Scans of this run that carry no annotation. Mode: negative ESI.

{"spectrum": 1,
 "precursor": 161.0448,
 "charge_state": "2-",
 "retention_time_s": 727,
 "peaks": [
  {"mz": 161.045, "intensity": 981},
  {"mz": 143.034, "intensity": 304},
  {"mz": 117.054, "intensity": 57},
  {"mz": 113.023, "intensity": 71},
  {"mz": 101.023, "intensity": 999},
  {"mz": 99.044, "intensity": 645},
  {"mz": 97.028, "intensity": 67},
  {"mz": 87.008, "intensity": 341},
  {"mz": 85.028, "intensity": 152},
  {"mz": 73.028, "intensity": 208},
  {"mz": 71.049, "intensity": 167},
  {"mz": 71.013, "intensity": 141},
  {"mz": 59.013, "intensity": 267},
  {"mz": 57.034, "intensity": 51}
]}

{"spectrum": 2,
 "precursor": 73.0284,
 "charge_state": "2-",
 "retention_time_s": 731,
 "peaks": [
  {"mz": 86.366, "intensity": 11},
  {"mz": 83.763, "intensity": 9},
  {"mz": 73.028, "intensity": 999},
  {"mz": 70.245, "intensity": 10},
  {"mz": 67.407, "intensity": 9},
  {"mz": 67.290, "intensity": 11},
  {"mz": 67.277, "intensity": 8},
  {"mz": 66.653, "intensity": 9},
  {"mz": 62.278, "intensity": 10},
  {"mz": 60.452, "intensity": 8},
  {"mz": 58.939, "intensity": 9},
  {"mz": 55.018, "intensity": 61},
  {"mz": 54.129, "intensity": 11}
]}

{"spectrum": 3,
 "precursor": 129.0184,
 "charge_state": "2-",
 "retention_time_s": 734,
 "peaks": [
  {"mz": 129.019, "intensity": 640},
  {"mz": 119.049, "intensity": 46},
  {"mz": 101.023, "intensity": 376},
  {"mz": 85.028, "intensity": 999},
  {"mz": 79.956, "intensity": 38}
]}

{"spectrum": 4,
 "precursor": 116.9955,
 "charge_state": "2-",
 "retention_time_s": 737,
 "peaks": [
  {"mz": 99.008, "intensity": 104},
  {"mz": 73.028, "intensity": 999}
]}

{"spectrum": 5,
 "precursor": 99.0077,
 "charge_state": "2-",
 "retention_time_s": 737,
 "peaks": [
  {"mz": 99.008, "intensity": 999},
  {"mz": 87.134, "intensity": 30},
  {"mz": 86.974, "intensity": 34},
  {"mz": 86.367, "intensity": 33},
  {"mz": 83.157, "intensity": 33},
  {"mz": 83.071, "intensity": 33},
  {"mz": 83.065, "intensity": 30},
  {"mz": 79.578, "intensity": 36},
  {"mz": 79.555, "intensity": 32},
  {"mz": 77.944, "intensity": 32},
  {"mz": 76.136, "intensity": 40},
  {"mz": 76.131, "intensity": 30},
  {"mz": 71.013, "intensity": 135},
  {"mz": 55.018, "intensity": 247}
]}

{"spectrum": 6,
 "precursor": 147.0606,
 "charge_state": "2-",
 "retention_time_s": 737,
 "peaks": [
  {"mz": 129.019, "intensity": 999},
  {"mz": 103.039, "intensity": 196},
  {"mz": 101.024, "intensity": 165},
  {"mz": 87.008, "intensity": 118},
  {"mz": 85.029, "intensity": 272},
  {"mz": 57.034, "intensity": 126}
]}

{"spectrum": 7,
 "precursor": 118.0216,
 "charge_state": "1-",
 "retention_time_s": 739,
 "peaks": [
  {"mz": 118.022, "intensity": 386},
  {"mz": 100.011, "intensity": 126},
  {"mz": 74.032, "intensity": 999},
  {"mz": 73.028, "intensity": 349}
]}

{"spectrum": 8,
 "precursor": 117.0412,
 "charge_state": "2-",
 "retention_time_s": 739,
 "peaks": [
  {"mz": 99.008, "intensity": 105},
  {"mz": 73.028, "intensity": 999}
]}

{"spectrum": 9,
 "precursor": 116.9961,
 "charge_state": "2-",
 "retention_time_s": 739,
 "peaks": [
  {"mz": 99.008, "intensity": 94},
  {"mz": 73.029, "intensity": 999}
]}

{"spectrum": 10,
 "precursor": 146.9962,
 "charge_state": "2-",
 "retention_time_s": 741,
 "peaks": [
  {"mz": 129.019, "intensity": 999},
  {"mz": 103.039, "intensity": 179},
  {"mz": 101.023, "intensity": 144},
  {"mz": 87.008, "intensity": 36},
  {"mz": 85.029, "intensity": 233},
  {"mz": 57.034, "intensity": 112}
]}

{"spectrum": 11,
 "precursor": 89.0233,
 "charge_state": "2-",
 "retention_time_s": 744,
 "peaks": [
  {"mz": 89.023, "intensity": 999},
  {"mz": 87.007, "intensity": 23},
  {"mz": 71.013, "intensity": 28}
]}

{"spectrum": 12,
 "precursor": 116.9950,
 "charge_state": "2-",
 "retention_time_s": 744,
 "peaks": [
  {"mz": 99.008, "intensity": 103},
  {"mz": 73.029, "intensity": 999}
]}

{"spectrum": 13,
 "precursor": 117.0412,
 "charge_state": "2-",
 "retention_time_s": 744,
 "peaks": [
  {"mz": 99.008, "intensity": 117},
  {"mz": 73.028, "intensity": 999}
]}

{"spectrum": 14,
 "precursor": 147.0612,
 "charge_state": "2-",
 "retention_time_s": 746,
 "peaks": [
  {"mz": 129.019, "intensity": 999},
  {"mz": 103.039, "intensity": 176},
  {"mz": 101.023, "intensity": 147},
  {"mz": 85.028, "intensity": 231},
  {"mz": 57.033, "intensity": 120}
]}

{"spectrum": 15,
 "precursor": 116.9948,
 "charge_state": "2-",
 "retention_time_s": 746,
 "peaks": [
  {"mz": 99.008, "intensity": 102},
  {"mz": 73.029, "intensity": 999}
]}

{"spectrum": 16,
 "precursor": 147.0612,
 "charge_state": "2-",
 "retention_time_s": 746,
 "peaks": [
  {"mz": 129.019, "intensity": 999},
  {"mz": 103.039, "intensity": 189},
  {"mz": 101.024, "intensity": 155},
  {"mz": 85.029, "intensity": 229},
  {"mz": 57.034, "intensity": 132}
]}

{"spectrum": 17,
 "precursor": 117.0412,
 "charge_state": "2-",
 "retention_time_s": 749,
 "peaks": [
  {"mz": 99.008, "intensity": 97},
  {"mz": 73.029, "intensity": 999}
]}

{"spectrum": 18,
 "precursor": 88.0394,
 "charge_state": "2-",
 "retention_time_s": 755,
 "peaks": [
  {"mz": 101.180, "intensity": 20},
  {"mz": 88.039, "intensity": 999},
  {"mz": 86.360, "intensity": 26},
  {"mz": 83.842, "intensity": 22},
  {"mz": 83.774, "intensity": 19},
  {"mz": 76.715, "intensity": 31},
  {"mz": 76.711, "intensity": 25},
  {"mz": 73.482, "intensity": 26},
  {"mz": 70.453, "intensity": 29},
  {"mz": 70.439, "intensity": 19},
  {"mz": 70.396, "intensity": 19},
  {"mz": 70.256, "intensity": 19},
  {"mz": 64.930, "intensity": 18},
  {"mz": 64.414, "intensity": 21}
]}

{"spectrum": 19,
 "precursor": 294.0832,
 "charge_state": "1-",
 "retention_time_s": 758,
 "peaks": [
  {"mz": 294.084, "intensity": 229},
  {"mz": 204.051, "intensity": 208},
  {"mz": 132.029, "intensity": 999},
  {"mz": 115.003, "intensity": 51},
  {"mz": 88.039, "intensity": 187},
  {"mz": 71.013, "intensity": 35}
]}

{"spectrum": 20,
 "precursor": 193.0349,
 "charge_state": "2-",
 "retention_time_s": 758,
 "peaks": [
  {"mz": 193.035, "intensity": 407},
  {"mz": 157.013, "intensity": 88},
  {"mz": 133.013, "intensity": 111},
  {"mz": 131.034, "intensity": 197},
  {"mz": 113.023, "intensity": 999},
  {"mz": 103.003, "intensity": 280},
  {"mz": 101.023, "intensity": 313},
  {"mz": 95.013, "intensity": 94},
  {"mz": 89.023, "intensity": 225},
  {"mz": 85.028, "intensity": 440},
  {"mz": 73.028, "intensity": 247},
  {"mz": 72.992, "intensity": 852},
  {"mz": 71.013, "intensity": 522},
  {"mz": 59.013, "intensity": 784}
]}

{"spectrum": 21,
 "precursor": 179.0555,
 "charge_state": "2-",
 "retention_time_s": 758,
 "peaks": [
  {"mz": 179.055, "intensity": 206},
  {"mz": 155.449, "intensity": 107},
  {"mz": 135.044, "intensity": 103},
  {"mz": 133.269, "intensity": 62},
  {"mz": 113.023, "intensity": 114},
  {"mz": 101.024, "intensity": 73},
  {"mz": 96.226, "intensity": 78},
  {"mz": 89.024, "intensity": 532},
  {"mz": 86.366, "intensity": 77},
  {"mz": 77.946, "intensity": 66},
  {"mz": 76.794, "intensity": 62},
  {"mz": 73.558, "intensity": 61},
  {"mz": 71.013, "intensity": 864},
  {"mz": 59.013, "intensity": 999}
]}

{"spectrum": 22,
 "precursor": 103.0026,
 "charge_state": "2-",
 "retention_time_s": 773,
 "peaks": [
  {"mz": 103.003, "intensity": 85},
  {"mz": 59.013, "intensity": 999}
]}

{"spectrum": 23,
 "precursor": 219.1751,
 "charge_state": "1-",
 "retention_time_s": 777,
 "peaks": [
  {"mz": 219.176, "intensity": 999},
  {"mz": 184.018, "intensity": 6},
  {"mz": 118.949, "intensity": 7},
  {"mz": 116.976, "intensity": 6},
  {"mz": 87.035, "intensity": 6},
  {"mz": 83.100, "intensity": 6},
  {"mz": 83.063, "intensity": 6},
  {"mz": 79.078, "intensity": 7},
  {"mz": 76.109, "intensity": 7},
  {"mz": 76.104, "intensity": 7},
  {"mz": 76.031, "intensity": 6},
  {"mz": 76.013, "intensity": 6},
  {"mz": 72.969, "intensity": 7},
  {"mz": 58.939, "intensity": 7}
]}

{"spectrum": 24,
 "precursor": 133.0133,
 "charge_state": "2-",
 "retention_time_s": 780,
 "peaks": [
  {"mz": 133.014, "intensity": 492},
  {"mz": 115.003, "intensity": 999},
  {"mz": 89.023, "intensity": 58},
  {"mz": 72.992, "intensity": 106},
  {"mz": 71.013, "intensity": 415}
]}

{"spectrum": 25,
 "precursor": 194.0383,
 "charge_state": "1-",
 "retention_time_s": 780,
 "peaks": [
  {"mz": 194.039, "intensity": 576},
  {"mz": 132.037, "intensity": 163},
  {"mz": 114.027, "intensity": 999},
  {"mz": 113.024, "intensity": 335},
  {"mz": 104.006, "intensity": 192},
  {"mz": 102.027, "intensity": 167},
  {"mz": 86.032, "intensity": 373},
  {"mz": 85.028, "intensity": 165},
  {"mz": 73.996, "intensity": 385},
  {"mz": 72.992, "intensity": 607},
  {"mz": 72.016, "intensity": 307},
  {"mz": 71.013, "intensity": 221},
  {"mz": 60.016, "intensity": 280},
  {"mz": 59.013, "intensity": 594}
]}

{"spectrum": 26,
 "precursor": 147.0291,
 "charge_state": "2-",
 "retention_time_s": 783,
 "peaks": [
  {"mz": 147.029, "intensity": 808},
  {"mz": 129.019, "intensity": 999},
  {"mz": 103.039, "intensity": 207},
  {"mz": 101.023, "intensity": 138},
  {"mz": 87.008, "intensity": 455},
  {"mz": 85.029, "intensity": 470},
  {"mz": 57.034, "intensity": 206}
]}

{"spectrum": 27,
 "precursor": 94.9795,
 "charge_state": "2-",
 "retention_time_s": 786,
 "peaks": [
  {"mz": 94.980, "intensity": 413},
  {"mz": 76.969, "intensity": 999}
]}

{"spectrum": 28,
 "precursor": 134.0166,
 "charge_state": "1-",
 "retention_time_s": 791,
 "peaks": [
  {"mz": 134.017, "intensity": 531},
  {"mz": 116.006, "intensity": 999},
  {"mz": 73.995, "intensity": 34},
  {"mz": 72.992, "intensity": 76},
  {"mz": 72.016, "intensity": 306},
  {"mz": 71.013, "intensity": 138}
]}

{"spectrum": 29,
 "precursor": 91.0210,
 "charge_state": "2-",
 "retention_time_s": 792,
 "peaks": [
  {"mz": 93.000, "intensity": 649},
  {"mz": 91.021, "intensity": 159},
  {"mz": 75.961, "intensity": 44},
  {"mz": 74.990, "intensity": 999},
  {"mz": 59.966, "intensity": 96},
  {"mz": 59.013, "intensity": 31}
]}

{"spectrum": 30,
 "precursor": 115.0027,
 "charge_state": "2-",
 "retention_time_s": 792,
 "peaks": [
  {"mz": 115.003, "intensity": 77},
  {"mz": 96.227, "intensity": 76},
  {"mz": 91.380, "intensity": 75},
  {"mz": 83.256, "intensity": 66},
  {"mz": 83.199, "intensity": 63},
  {"mz": 83.088, "intensity": 59},
  {"mz": 83.033, "intensity": 68},
  {"mz": 79.456, "intensity": 92},
  {"mz": 77.779, "intensity": 70},
  {"mz": 76.124, "intensity": 61},
  {"mz": 71.013, "intensity": 999},
  {"mz": 65.912, "intensity": 59},
  {"mz": 54.129, "intensity": 61},
  {"mz": 54.126, "intensity": 64}
]}

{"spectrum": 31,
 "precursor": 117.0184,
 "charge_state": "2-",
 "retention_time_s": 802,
 "peaks": [
  {"mz": 117.018, "intensity": 275},
  {"mz": 99.007, "intensity": 99},
  {"mz": 73.028, "intensity": 999}
]}

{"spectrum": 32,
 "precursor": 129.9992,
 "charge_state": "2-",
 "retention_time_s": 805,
 "peaks": [
  {"mz": 136.048, "intensity": 43},
  {"mz": 135.044, "intensity": 999},
  {"mz": 133.194, "intensity": 47},
  {"mz": 133.184, "intensity": 39},
  {"mz": 121.028, "intensity": 49},
  {"mz": 117.033, "intensity": 47},
  {"mz": 107.049, "intensity": 186},
  {"mz": 83.744, "intensity": 38},
  {"mz": 79.956, "intensity": 721},
  {"mz": 72.992, "intensity": 114}
]}

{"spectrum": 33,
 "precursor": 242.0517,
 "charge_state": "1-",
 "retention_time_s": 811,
 "peaks": [
  {"mz": 61.987, "intensity": 999}
]}

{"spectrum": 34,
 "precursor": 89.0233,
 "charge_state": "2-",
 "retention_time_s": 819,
 "peaks": [
  {"mz": 107.878, "intensity": 5},
  {"mz": 89.023, "intensity": 999},
  {"mz": 87.008, "intensity": 26},
  {"mz": 71.013, "intensity": 33}
]}

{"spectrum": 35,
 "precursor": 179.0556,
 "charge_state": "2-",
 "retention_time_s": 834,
 "peaks": [
  {"mz": 179.056, "intensity": 999},
  {"mz": 161.045, "intensity": 477},
  {"mz": 159.030, "intensity": 48},
  {"mz": 141.018, "intensity": 52},
  {"mz": 125.023, "intensity": 54},
  {"mz": 117.018, "intensity": 89},
  {"mz": 101.023, "intensity": 41},
  {"mz": 99.008, "intensity": 101},
  {"mz": 97.028, "intensity": 44},
  {"mz": 87.008, "intensity": 369},
  {"mz": 85.028, "intensity": 64},
  {"mz": 73.028, "intensity": 36},
  {"mz": 71.013, "intensity": 98},
  {"mz": 59.013, "intensity": 78}
]}

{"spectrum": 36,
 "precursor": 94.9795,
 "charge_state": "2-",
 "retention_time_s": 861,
 "peaks": [
  {"mz": 94.980, "intensity": 390},
  {"mz": 76.969, "intensity": 999}
]}

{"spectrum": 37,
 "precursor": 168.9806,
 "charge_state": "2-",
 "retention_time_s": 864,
 "peaks": [
  {"mz": 168.981, "intensity": 999},
  {"mz": 150.970, "intensity": 475},
  {"mz": 96.959, "intensity": 75},
  {"mz": 80.964, "intensity": 228},
  {"mz": 71.013, "intensity": 346}
]}

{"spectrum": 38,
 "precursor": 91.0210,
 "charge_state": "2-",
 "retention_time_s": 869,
 "peaks": [
  {"mz": 93.000, "intensity": 738},
  {"mz": 91.021, "intensity": 180},
  {"mz": 75.961, "intensity": 52},
  {"mz": 74.990, "intensity": 999},
  {"mz": 59.966, "intensity": 106},
  {"mz": 59.012, "intensity": 33}
]}

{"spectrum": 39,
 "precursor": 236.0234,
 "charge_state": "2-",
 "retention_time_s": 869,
 "peaks": [
  {"mz": 236.023, "intensity": 180},
  {"mz": 218.013, "intensity": 113},
  {"mz": 174.024, "intensity": 67},
  {"mz": 148.991, "intensity": 178},
  {"mz": 140.034, "intensity": 41},
  {"mz": 120.012, "intensity": 381},
  {"mz": 115.003, "intensity": 999},
  {"mz": 105.001, "intensity": 173},
  {"mz": 71.013, "intensity": 139}
]}

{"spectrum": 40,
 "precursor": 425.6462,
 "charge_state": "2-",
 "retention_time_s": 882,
 "peaks": [
  {"mz": 364.126, "intensity": 373},
  {"mz": 179.056, "intensity": 802},
  {"mz": 161.045, "intensity": 999},
  {"mz": 143.034, "intensity": 199},
  {"mz": 113.024, "intensity": 614},
  {"mz": 101.023, "intensity": 733},
  {"mz": 97.028, "intensity": 310},
  {"mz": 95.013, "intensity": 125},
  {"mz": 89.023, "intensity": 373},
  {"mz": 85.028, "intensity": 194},
  {"mz": 83.012, "intensity": 170},
  {"mz": 73.028, "intensity": 516},
  {"mz": 71.013, "intensity": 606},
  {"mz": 59.013, "intensity": 541}
]}

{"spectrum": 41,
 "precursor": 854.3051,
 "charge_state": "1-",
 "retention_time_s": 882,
 "peaks": [
  {"mz": 854.304, "intensity": 204},
  {"mz": 692.254, "intensity": 524},
  {"mz": 366.131, "intensity": 309},
  {"mz": 365.129, "intensity": 336},
  {"mz": 364.126, "intensity": 523},
  {"mz": 180.059, "intensity": 232},
  {"mz": 179.056, "intensity": 999},
  {"mz": 161.045, "intensity": 353},
  {"mz": 113.023, "intensity": 465},
  {"mz": 101.023, "intensity": 286},
  {"mz": 89.023, "intensity": 539},
  {"mz": 85.028, "intensity": 198},
  {"mz": 71.013, "intensity": 527},
  {"mz": 59.013, "intensity": 653}
]}

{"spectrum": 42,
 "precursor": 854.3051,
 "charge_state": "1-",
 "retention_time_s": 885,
 "peaks": [
  {"mz": 854.309, "intensity": 226},
  {"mz": 692.253, "intensity": 484},
  {"mz": 366.131, "intensity": 305},
  {"mz": 365.129, "intensity": 269},
  {"mz": 364.126, "intensity": 450},
  {"mz": 180.059, "intensity": 202},
  {"mz": 179.056, "intensity": 999},
  {"mz": 161.045, "intensity": 306},
  {"mz": 113.023, "intensity": 460},
  {"mz": 101.023, "intensity": 320},
  {"mz": 89.023, "intensity": 461},
  {"mz": 73.028, "intensity": 194},
  {"mz": 71.013, "intensity": 506},
  {"mz": 59.013, "intensity": 612}
]}

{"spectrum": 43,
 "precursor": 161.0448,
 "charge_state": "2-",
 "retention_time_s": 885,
 "peaks": [
  {"mz": 161.045, "intensity": 807},
  {"mz": 155.546, "intensity": 128},
  {"mz": 131.034, "intensity": 999},
  {"mz": 101.023, "intensity": 407},
  {"mz": 97.028, "intensity": 320},
  {"mz": 89.023, "intensity": 156},
  {"mz": 85.028, "intensity": 893},
  {"mz": 83.962, "intensity": 113},
  {"mz": 83.012, "intensity": 194},
  {"mz": 76.822, "intensity": 115},
  {"mz": 76.817, "intensity": 114},
  {"mz": 73.029, "intensity": 659},
  {"mz": 71.013, "intensity": 566},
  {"mz": 59.013, "intensity": 629}
]}

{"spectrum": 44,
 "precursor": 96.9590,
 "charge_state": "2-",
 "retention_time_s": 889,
 "peaks": [
  {"mz": 96.959, "intensity": 999},
  {"mz": 79.956, "intensity": 84},
  {"mz": 78.966, "intensity": 26},
  {"mz": 78.958, "intensity": 18}
]}

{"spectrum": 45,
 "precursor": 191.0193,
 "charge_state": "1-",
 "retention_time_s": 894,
 "peaks": [
  {"mz": 191.019, "intensity": 306},
  {"mz": 173.009, "intensity": 41},
  {"mz": 129.018, "intensity": 97},
  {"mz": 111.008, "intensity": 999},
  {"mz": 87.008, "intensity": 302},
  {"mz": 85.028, "intensity": 180},
  {"mz": 80.964, "intensity": 44},
  {"mz": 57.034, "intensity": 51}
]}

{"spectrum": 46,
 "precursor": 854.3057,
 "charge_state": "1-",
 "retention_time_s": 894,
 "peaks": [
  {"mz": 854.308, "intensity": 214},
  {"mz": 692.254, "intensity": 469},
  {"mz": 366.130, "intensity": 297},
  {"mz": 365.129, "intensity": 310},
  {"mz": 364.126, "intensity": 489},
  {"mz": 181.060, "intensity": 167},
  {"mz": 180.059, "intensity": 267},
  {"mz": 179.056, "intensity": 999},
  {"mz": 161.045, "intensity": 315},
  {"mz": 113.024, "intensity": 434},
  {"mz": 101.023, "intensity": 288},
  {"mz": 89.023, "intensity": 500},
  {"mz": 71.013, "intensity": 505},
  {"mz": 59.013, "intensity": 641}
]}

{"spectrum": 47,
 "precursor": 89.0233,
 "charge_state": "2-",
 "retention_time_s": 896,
 "peaks": [
  {"mz": 89.023, "intensity": 999},
  {"mz": 87.008, "intensity": 19},
  {"mz": 86.356, "intensity": 6},
  {"mz": 71.013, "intensity": 31},
  {"mz": 70.690, "intensity": 5},
  {"mz": 64.409, "intensity": 7},
  {"mz": 60.992, "intensity": 14}
]}

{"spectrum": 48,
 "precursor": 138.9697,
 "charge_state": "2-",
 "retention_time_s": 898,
 "peaks": [
  {"mz": 138.970, "intensity": 466},
  {"mz": 94.980, "intensity": 999},
  {"mz": 79.956, "intensity": 695}
]}

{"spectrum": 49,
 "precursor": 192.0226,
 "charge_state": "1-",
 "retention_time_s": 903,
 "peaks": [
  {"mz": 192.023, "intensity": 380},
  {"mz": 174.012, "intensity": 35},
  {"mz": 130.022, "intensity": 78},
  {"mz": 112.011, "intensity": 999},
  {"mz": 111.008, "intensity": 225},
  {"mz": 88.011, "intensity": 204},
  {"mz": 87.008, "intensity": 180},
  {"mz": 86.032, "intensity": 138},
  {"mz": 85.029, "intensity": 71},
  {"mz": 58.037, "intensity": 31}
]}

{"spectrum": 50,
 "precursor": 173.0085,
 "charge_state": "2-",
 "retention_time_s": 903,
 "peaks": [
  {"mz": 173.009, "intensity": 39},
  {"mz": 129.019, "intensity": 348},
  {"mz": 111.008, "intensity": 449},
  {"mz": 85.029, "intensity": 999}
]}

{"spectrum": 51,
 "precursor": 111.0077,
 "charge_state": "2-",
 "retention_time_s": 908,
 "peaks": [
  {"mz": 121.785, "intensity": 98},
  {"mz": 111.007, "intensity": 999},
  {"mz": 87.967, "intensity": 99},
  {"mz": 87.905, "intensity": 85},
  {"mz": 86.362, "intensity": 97},
  {"mz": 83.997, "intensity": 97},
  {"mz": 80.307, "intensity": 98},
  {"mz": 76.860, "intensity": 84},
  {"mz": 76.855, "intensity": 97},
  {"mz": 73.609, "intensity": 82},
  {"mz": 70.575, "intensity": 95},
  {"mz": 67.018, "intensity": 355},
  {"mz": 58.934, "intensity": 80},
  {"mz": 55.671, "intensity": 89}
]}

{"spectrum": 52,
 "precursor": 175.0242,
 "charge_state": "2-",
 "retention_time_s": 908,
 "peaks": [
  {"mz": 175.024, "intensity": 211},
  {"mz": 157.014, "intensity": 999},
  {"mz": 131.034, "intensity": 57},
  {"mz": 113.023, "intensity": 83},
  {"mz": 87.044, "intensity": 147},
  {"mz": 69.034, "intensity": 150}
]}

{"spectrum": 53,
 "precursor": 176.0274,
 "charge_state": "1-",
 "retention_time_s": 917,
 "peaks": [
  {"mz": 176.028, "intensity": 193},
  {"mz": 158.017, "intensity": 999},
  {"mz": 132.038, "intensity": 45},
  {"mz": 114.027, "intensity": 64},
  {"mz": 88.047, "intensity": 107},
  {"mz": 87.044, "intensity": 50},
  {"mz": 70.037, "intensity": 104},
  {"mz": 69.034, "intensity": 50}
]}

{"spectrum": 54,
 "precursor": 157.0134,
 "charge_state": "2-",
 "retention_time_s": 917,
 "peaks": [
  {"mz": 157.014, "intensity": 445},
  {"mz": 113.023, "intensity": 270},
  {"mz": 90.970, "intensity": 31},
  {"mz": 85.028, "intensity": 43},
  {"mz": 71.013, "intensity": 135},
  {"mz": 69.034, "intensity": 999}
]}

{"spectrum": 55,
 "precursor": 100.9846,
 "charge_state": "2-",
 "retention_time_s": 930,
 "peaks": [
  {"mz": 117.720, "intensity": 42},
  {"mz": 107.883, "intensity": 45},
  {"mz": 95.685, "intensity": 50},
  {"mz": 91.269, "intensity": 50},
  {"mz": 86.368, "intensity": 62},
  {"mz": 83.066, "intensity": 47},
  {"mz": 82.917, "intensity": 44},
  {"mz": 79.327, "intensity": 47},
  {"mz": 79.258, "intensity": 45},
  {"mz": 76.439, "intensity": 44},
  {"mz": 60.992, "intensity": 462},
  {"mz": 58.940, "intensity": 48},
  {"mz": 56.995, "intensity": 999},
  {"mz": 54.129, "intensity": 49}
]}

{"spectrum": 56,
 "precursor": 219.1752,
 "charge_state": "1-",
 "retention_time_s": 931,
 "peaks": [
  {"mz": 219.176, "intensity": 999},
  {"mz": 162.063, "intensity": 9},
  {"mz": 107.875, "intensity": 8},
  {"mz": 88.118, "intensity": 7},
  {"mz": 80.111, "intensity": 8},
  {"mz": 79.946, "intensity": 8},
  {"mz": 58.006, "intensity": 5}
]}

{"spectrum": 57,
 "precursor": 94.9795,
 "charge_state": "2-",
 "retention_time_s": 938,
 "peaks": [
  {"mz": 94.980, "intensity": 390},
  {"mz": 76.969, "intensity": 999}
]}

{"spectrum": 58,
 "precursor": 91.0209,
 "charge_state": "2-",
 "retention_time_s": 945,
 "peaks": [
  {"mz": 93.000, "intensity": 702},
  {"mz": 91.021, "intensity": 166},
  {"mz": 75.961, "intensity": 47},
  {"mz": 74.990, "intensity": 999},
  {"mz": 59.966, "intensity": 128},
  {"mz": 59.012, "intensity": 34}
]}

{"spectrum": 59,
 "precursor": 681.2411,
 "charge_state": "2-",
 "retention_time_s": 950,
 "peaks": [
  {"mz": 672.237, "intensity": 218},
  {"mz": 642.228, "intensity": 362},
  {"mz": 600.215, "intensity": 215},
  {"mz": 179.056, "intensity": 677},
  {"mz": 161.045, "intensity": 999},
  {"mz": 143.034, "intensity": 207},
  {"mz": 125.024, "intensity": 232},
  {"mz": 113.023, "intensity": 251},
  {"mz": 101.023, "intensity": 562},
  {"mz": 97.029, "intensity": 246},
  {"mz": 89.023, "intensity": 385},
  {"mz": 73.028, "intensity": 306},
  {"mz": 71.013, "intensity": 462},
  {"mz": 59.013, "intensity": 579}
]}

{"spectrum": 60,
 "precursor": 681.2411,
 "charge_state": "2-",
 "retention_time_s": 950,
 "peaks": [
  {"mz": 642.227, "intensity": 453},
  {"mz": 621.220, "intensity": 215},
  {"mz": 600.217, "intensity": 207},
  {"mz": 179.056, "intensity": 595},
  {"mz": 161.045, "intensity": 999},
  {"mz": 143.034, "intensity": 228},
  {"mz": 125.024, "intensity": 232},
  {"mz": 113.023, "intensity": 333},
  {"mz": 101.023, "intensity": 587},
  {"mz": 97.028, "intensity": 262},
  {"mz": 89.023, "intensity": 375},
  {"mz": 73.028, "intensity": 318},
  {"mz": 71.013, "intensity": 492},
  {"mz": 59.013, "intensity": 584}
]}

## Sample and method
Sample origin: Homo sapiens
Acquired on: Thermo Q Exactive HF hybrid Orbitrap
Study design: Global polar stool metabolomics in children at high risk of peanut allergy, comparing those who developed peanut allergy with those who stayed tolerant. Stool was sampled in infancy and again in mid-childhood from the same children.
This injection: material: feces; clinical group: peanut allergic; time: infancy; chromatography: HILIC; SeQuant ZIC-pHILIC (150 x 2.1 mm,5um); allergic infant: Allergic infant
Title: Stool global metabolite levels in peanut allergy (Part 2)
